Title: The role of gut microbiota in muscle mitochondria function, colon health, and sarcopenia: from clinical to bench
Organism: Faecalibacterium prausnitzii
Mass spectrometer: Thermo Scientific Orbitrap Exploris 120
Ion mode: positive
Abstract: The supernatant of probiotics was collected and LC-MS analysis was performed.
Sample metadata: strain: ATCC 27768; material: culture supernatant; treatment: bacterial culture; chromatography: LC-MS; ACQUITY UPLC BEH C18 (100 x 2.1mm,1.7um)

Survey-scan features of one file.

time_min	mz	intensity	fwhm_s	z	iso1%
0.29	663.5	5.0e6	3	1	44
0.30	226.2	1.4e7	2	1	15
0.30	338.3	9.2e6	2	1	22
0.30	244.2	5.4e6	2	-	-
0.30	269.1	4.5e6	3	1	16
0.31	228.2	1.1e7	3	-	-
0.31	393.3	6.7e6	3	1	24
0.31	282.3	5.1e6	3	-	-
0.31	354.3	4.0e6	3	1	6
0.32	415.2	1.0e7	2	1	24
0.32	432.2	7.6e6	3	1	24
0.32	460.3	5.3e6	2	1	29
0.33	111.1	1.1e7	3	1	6
0.33	251.2	9.3e6	2	1	15
0.33	178.1	6.8e6	2	1	13
0.33	137.1	4.7e6	3	-	-
0.33	165.1	4.4e6	3	-	-
0.33	192.1	4.3e6	3	-	-
0.33	265.2	4.3e6	2	1	20
0.34	219.1	2.1e7	3	1	9
0.34	102.1	2.0e7	3	1	6
0.34	371.2	1.7e7	2	1	14
0.34	349.2	1.4e7	3	1	17
0.34	245.1	9.6e6	3	1	17
0.34	211.1	7.2e6	3	1	12
0.34	331.2	6.9e6	3	1	17
0.34	169.1	6.4e6	3	-	-
0.34	237.2	6.0e6	3	-	-
0.34	109.1	5.1e6	4	-	-
0.34	183.1	4.7e6	3	-	-
0.34	223.2	3.9e6	3	1	22
0.35	191.1	4.5e6	3	-	-
0.37	261.1	1.1e7	4	1	14
0.42	184.1	8.0e6	3	-	-
0.43	169.1	1.3e7	3	1	12
0.43	156.1	5.4e6	3	-	-
0.44	245.1	1.3e7	3	1	14
0.44	144.1	8.2e6	3	1	8
0.44	153.1	7.0e6	3	-	-
0.44	223.2	6.2e6	3	1	15
0.45	110.1	7.3e7	3	-	-
0.45	139.1	1.6e7	3	-	-
0.45	371.2	9.0e6	2	1	18
0.45	124.1	8.1e6	3	-	-
0.45	284.1	7.2e6	4	1	18
0.45	197.1	6.7e6	3	-	-
0.45	194.1	6.5e6	2	-	-
0.45	199.1	4.7e6	3	-	-
0.45	154.1	4.3e6	3	-	-
0.45	208.1	4.0e6	3	-	-
0.45	233.1	4.0e6	3	1	13
0.46	219.1	4.3e7	2	1	10
0.46	175.1	4.0e7	3	1	11
0.46	349.2	2.8e7	2	1	16
0.46	158.1	2.6e7	3	1	7
0.46	331.2	1.5e7	2	1	15
0.46	96.0	8.4e6	2	1	6
0.46	300.1	5.1e6	3	-	-
0.47	261.1	1.3e8	5	1	15
0.47	100.1	1.7e7	3	-	-
0.47	274.3	9.5e6	3	-	-
0.47	204.1	6.4e6	3	-	-
0.48	191.1	2.4e7	3	1	11
0.48	321.1	1.3e7	3	1	13
0.48	303.1	9.6e6	3	1	14
0.48	181.1	7.8e6	4	-	-
0.48	227.1	7.2e6	3	-	-
0.48	178.1	4.3e6	3	-	-
0.50	182.1	1.1e7	5	-	-
0.50	218.1	5.7e6	8	-	-
0.51	195.1	4.8e6	5	-	-
0.51	350.1	4.0e6	3	1	22
0.51	83.1	3.8e6	3	-	-
0.52	123.1	1.4e8	3	1	6
0.52	301.1	9.9e6	3	1	16
0.52	162.1	8.7e6	3	-	-
0.52	146.1	6.9e6	3	1	9
0.52	127.1	6.1e6	3	1	6
0.53	168.1	6.2e6	3	-	-
0.53	239.1	4.2e6	3	-	-
0.54	164.1	6.9e6	3	-	-
0.54	211.1	4.3e6	3	-	-
0.55	126.1	2.4e7	3	-	-
0.55	131.1	2.2e7	3	-	-
0.55	81.0	2.0e7	3	1	5
0.55	86.1	1.6e7	4	1	5
0.55	149.1	5.3e6	4	1	9
0.55	284.1	4.0e6	3	1	19
0.56	309.2	5.8e6	3	1	14
0.57	201.1	5.2e6	4	-	-
0.58	183.1	5.9e6	7	-	-
0.59	169.1	1.1e7	3	-	-
0.61	140.1	1.1e7	3	1	7
0.61	227.1	1.0e7	4	-	-
0.63	117.1	9.6e6	3	-	-
0.63	88.1	8.6e6	3	1	4
0.63	72.1	7.3e6	3	1	3
0.63	287.2	3.9e6	7	-	-
0.65	211.1	4.4e7	3	1	12
0.65	250.1	6.7e6	3	-	-
0.66	228.1	1.1e8	3	1	11
0.67	242.1	5.6e7	3	-	-
0.67	262.1	3.3e7	3	1	15
0.67	170.1	1.6e7	3	-	-
0.67	245.1	1.1e7	3	1	11
0.67	154.1	7.9e6	7	-	-
0.67	137.1	6.8e6	5	1	11
0.67	199.1	4.1e6	4	-	-
0.68	261.1	8.0e6	4	-	-
0.69	242.1	1.3e8	3	1	13
0.69	225.1	6.6e7	4	1	12
0.69	152.1	2.1e7	2	-	-
0.69	264.1	1.9e7	4	1	19
0.69	282.1	8.8e6	3	1	13
0.69	197.1	8.8e6	5	-	-
0.69	267.1	4.6e6	4	-	-
0.71	170.1	5.5e8	3	1	9
0.71	230.1	4.4e6	4	-	-
0.72	74.1	8.0e7	3	1	4
0.72	152.1	4.4e7	6	1	9
0.72	276.1	8.7e6	5	1	17
0.72	134.1	4.1e6	7	1	12
0.73	251.1	1.3e8	5	1	12
0.74	170.1	5.7e8	5	1	9
0.76	164.1	1.5e7	5	1	10
0.77	188.1	3.2e7	3	1	10
0.77	86.1	5.4e6	5	-	-
0.77	97.1	3.8e6	3	-	-
0.78	285.1	1.8e7	5	1	18
0.79	184.1	2.4e7	5	1	14
0.79	246.1	1.7e7	3	-	-
0.79	166.1	6.9e6	5	-	-
0.81	214.1	1.2e7	5	1	10
0.81	213.1	1.2e7	5	-	-
0.82	99.1	1.7e7	4	1	4
0.82	81.0	1.7e7	4	1	4
0.82	229.1	1.1e7	5	1	11
0.84	178.1	7.2e6	4	1	7
0.85	199.1	5.8e7	7	1	9
0.85	301.1	1.5e7	5	1	16
0.85	150.1	6.1e6	5	-	-
0.85	198.1	4.9e6	5	-	-
0.88	276.1	1.3e8	3	1	15
0.88	167.1	2.1e7	6	-	-
0.89	259.1	3.8e7	5	1	13
0.89	226.1	1.2e7	5	-	-
0.89	298.1	1.1e7	5	1	15
0.89	209.1	6.9e6	6	-	-
0.92	195.1	6.7e7	4	1	10
0.92	212.1	5.9e7	4	1	10
0.92	181.1	1.2e7	5	-	-
0.93	245.1	5.3e7	5	1	9
0.93	228.1	1.0e7	4	-	-
0.94	185.1	2.4e7	4	1	8
0.94	88.1	6.8e6	3	-	-
0.94	211.1	5.8e6	5	-	-
0.95	193.2	9.3e6	5	1	13
0.95	91.1	7.7e6	2	-	-
0.97	236.1	2.0e8	2	-	-
0.98	111.0	1.1e8	3	1	6
0.98	83.0	2.3e7	3	-	-
0.98	175.1	4.1e6	3	-	-
1.00	269.1	4.3e6	7	-	-
1.02	235.1	3.6e9	6	1	12
1.02	235.4	8.3e6	5	-	-
1.02	469.2	5.3e6	6	1	32
1.03	257.1	1.7e7	7	-	-
1.03	110.1	3.7e6	7	-	-
1.04	179.2	7.5e6	7	1	15
1.06	251.1	5.0e8	7	1	12
1.06	273.1	5.5e6	5	-	-
1.07	285.1	6.5e7	6	1	16
1.08	247.1	4.5e6	4	-	-
1.10	167.1	4.4e6	4	1	10
1.11	212.1	7.9e7	3	-	-
1.11	218.1	4.5e6	9	1	9
1.14	195.1	1.4e7	6	1	10
1.15	212.1	8.5e7	3	1	10
1.18	315.1	6.7e6	5	1	16
1.19	245.1	1.8e7	7	1	11
1.19	184.1	1.3e7	5	1	6
1.19	215.1	6.3e6	6	-	-
1.20	111.1	5.3e6	18	-	-
1.21	226.1	8.2e6	6	1	11
1.25	237.1	8.6e7	5	1	11
1.27	166.1	4.4e6	5	-	-
1.28	269.1	3.2e7	7	1	11
1.28	191.2	4.0e6	7	1	13
1.31	233.1	4.1e6	7	1	12
1.32	278.1	2.0e7	5	1	14
1.34	261.1	4.2e6	5	1	13
1.35	713.1	5.8e6	27	-	-
1.35	711.1	5.2e6	27	-	-
1.35	715.1	5.1e6	27	-	-
1.36	257.1	1.1e7	5	1	11
1.36	219.1	7.9e6	5	1	8
1.37	122.1	1.9e7	5	1	8
1.37	105.1	1.7e7	5	1	9
1.37	169.1	5.5e6	3	-	-
1.37	186.1	4.4e6	5	1	8
